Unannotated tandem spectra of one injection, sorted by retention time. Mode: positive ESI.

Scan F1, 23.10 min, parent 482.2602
465.4364 100
464.4724 24
447.4679 7
446.3834 6
425.4669 6
424.4220 6
423.0581 3
422.2921 14
421.2451 64
397.2841 4
339.0681 3
283.1765 22
167.9833 8

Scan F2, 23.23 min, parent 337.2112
320.3319 23
319.2409 100
302.3219 4
301.3127 14
295.2197 8
291.2891 11
279.1570 12
263.2327 5
259.1909 5
249.2654 6
195.2444 7
165.2078 7
149.1106 7
109.1171 6

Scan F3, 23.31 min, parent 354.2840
337.2886 51
336.3395 26
319.3854 5
267.0927 6
175.0675 60
103.0412 100

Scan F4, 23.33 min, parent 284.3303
267.1521 29
266.2918 100
248.2358 18
242.1682 7
240.2148 20
238.1824 10
226.1233 7
224.1770 21
208.2621 9
202.1481 8
199.9483 12
166.2038 9
158.1408 9
95.0447 10

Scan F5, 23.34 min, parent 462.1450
444.3513 44
443.3483 89
418.2445 51
374.3474 33
373.3419 93
359.0282 100
282.7317 24
226.1781 38
206.9760 29
200.2362 24
170.1411 28
168.8688 31
149.0560 27
130.9801 24

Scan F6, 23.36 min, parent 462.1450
445.7912 7
445.1759 100
444.3678 15
443.4136 12
418.2717 5
373.4481 4

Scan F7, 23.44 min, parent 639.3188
621.3488 6
611.3879 100
583.3321 28
433.1840 3
369.1866 12

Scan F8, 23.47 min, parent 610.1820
418.9941 8
415.0351 9
400.9834 9
355.0689 100
344.9756 5
299.0607 22
285.0087 30
281.0504 12
239.0942 16
221.0838 27
167.0549 6
149.0444 16

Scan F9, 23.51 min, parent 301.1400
284.2023 11
283.1944 100
270.3172 44
259.2741 32
257.2323 13
243.1482 7
241.2585 10
231.1469 10
227.1447 9
217.0983 19
198.1550 7
189.1919 9
177.1011 10
137.1469 7

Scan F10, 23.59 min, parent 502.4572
485.3602 7
441.2650 4
391.2657 3
390.3672 100
389.3979 7
363.3590 41
251.1994 4
140.0802 6

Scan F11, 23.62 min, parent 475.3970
460.4369 22
457.4014 6
419.2697 10
403.3833 7
364.2500 8
363.3131 100
321.3480 25
209.1270 4

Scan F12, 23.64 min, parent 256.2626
239.1154 78
238.1534 100
224.1258 12
220.2261 27
214.1276 20
199.1932 10
197.1100 35
196.1893 88
195.2337 24
185.1408 9
171.2158 8
170.1121 13
156.1768 12
137.1736 9

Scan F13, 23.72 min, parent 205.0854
177.1525 6
171.1159 5
164.1636 12
163.0916 58
159.1629 4
149.9397 6
149.1465 100
136.0591 5
107.1363 6
99.0156 7
96.9767 4

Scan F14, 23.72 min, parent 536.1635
476.8688 3
417.8558 3
415.0354 45
359.0278 16
344.9756 21
341.0166 7
299.0610 100
281.0505 55
239.0945 6
225.0423 4
223.0630 10
221.0840 10
167.0551 18
149.0446 48

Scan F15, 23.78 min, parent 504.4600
487.3859 5
486.4674 3
392.3755 38
391.3762 100
390.3855 33
365.3691 13
364.3495 33
363.3653 12
251.2723 4
141.1233 3
140.1658 6

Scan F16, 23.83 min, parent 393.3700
376.3030 69
375.3582 100
357.3015 11
347.2865 8
337.3105 5
335.3702 5
333.1496 8
265.2762 5
191.2073 5
155.0479 8
151.1147 10
149.0541 4
123.0415 6
109.0820 12

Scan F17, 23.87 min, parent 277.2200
260.1269 24
259.1645 100
249.2223 16
235.1862 24
231.2299 15
221.1648 12
220.2478 30
217.0475 22
207.1916 14
203.1537 34
165.0667 38
151.0144 58
149.0562 20
146.1631 40

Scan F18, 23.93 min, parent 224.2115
208.0139 5
207.2275 12
206.2078 15
182.1633 10
181.2135 9
164.1292 10
153.1735 9
152.1121 85
141.1886 7
138.1225 63
126.1161 4
125.0959 6
124.0925 100
110.1271 29

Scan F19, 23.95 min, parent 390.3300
373.3618 85
372.3994 100
355.2378 11
354.3716 21
346.0927 19
334.3046 25
332.2766 17
316.3330 11
306.2983 26
305.0893 10
277.2361 9
259.2435 9
251.2484 21
196.1701 12

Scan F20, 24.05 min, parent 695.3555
687.1420 15
678.4821 17
677.4326 100
676.4681 31
651.4178 22
639.4537 23
637.6063 28
636.2719 15
635.4301 27
609.9308 16
608.7545 16
597.5198 43
580.5928 27
184.0143 26

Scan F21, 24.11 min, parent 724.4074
715.8566 11
707.6105 37
706.6328 100
705.6984 20
690.6166 13
663.6671 10
661.5283 10
638.6255 14
637.4852 45
626.7374 23
625.6641 41
622.1237 8
603.5112 10
539.6971 8

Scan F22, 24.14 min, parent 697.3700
659.2803 17
637.3043 7
625.9879 6
581.2405 100
525.1803 41
456.2708 5
396.0875 5
393.0848 17
337.0197 9
325.8348 5
303.2572 5
264.1384 6
109.1019 5
102.1272 6

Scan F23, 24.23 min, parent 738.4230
721.4954 81
720.5291 73
681.3667 30
680.4937 37
678.3790 52
660.6490 15
659.4469 52
653.0448 22
640.5593 27
639.5240 100
638.3638 55
637.5137 43
606.4299 18
576.4503 57

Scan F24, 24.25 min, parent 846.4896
829.7043 22
828.5355 15
810.5610 8
800.7299 5
786.3978 7
761.4315 11
745.3810 7
735.0490 5
724.9382 6
661.6990 100
660.4933 21
659.5479 20
283.2027 10
210.1233 16

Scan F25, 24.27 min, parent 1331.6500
1314.0338 76
1300.1670 47
1288.8074 46
1273.7965 22
1268.7905 19
1232.0527 40
1215.7451 18
1171.9609 27
1170.2084 39
977.6421 22
899.4476 17
859.9302 37
695.0079 100
693.5852 29

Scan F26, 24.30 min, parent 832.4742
815.5006 23
814.6206 71
773.4578 25
772.4047 19
747.3328 21
745.6743 78
738.7015 14
660.3192 20
659.3960 56
503.2649 16
429.2489 17
355.0685 100
281.1426 24
196.1438 36

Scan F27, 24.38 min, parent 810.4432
793.7040 100
792.8691 35
792.1093 12
776.0289 10
751.8186 29
750.5774 25
725.6274 24
723.5651 12
712.7068 11
660.3635 44
627.6285 10
625.8356 15
603.6294 23
208.0467 14

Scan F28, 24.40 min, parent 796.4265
779.4464 72
778.7050 84
752.4098 17
739.3138 22
736.3674 88
712.2823 24
684.6097 27
676.1655 100
660.5172 64
659.4360 80
514.4275 18
455.3116 15
431.3904 15
299.6887 14

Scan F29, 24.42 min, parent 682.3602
664.6137 4
639.4205 5
637.3745 100
595.5117 17
594.4812 19

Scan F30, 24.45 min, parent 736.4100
100.1118 100

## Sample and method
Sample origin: Homo sapiens
Instrument: LTQ Orbitrap Velos
Method: lipidomics, positive mode, LTQ Orbitrap Velos, HSS T3 column
Extract: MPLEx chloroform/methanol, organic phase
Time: 12 h
Material: primary human airway epithelial cells
Treatment: mock infection
Title: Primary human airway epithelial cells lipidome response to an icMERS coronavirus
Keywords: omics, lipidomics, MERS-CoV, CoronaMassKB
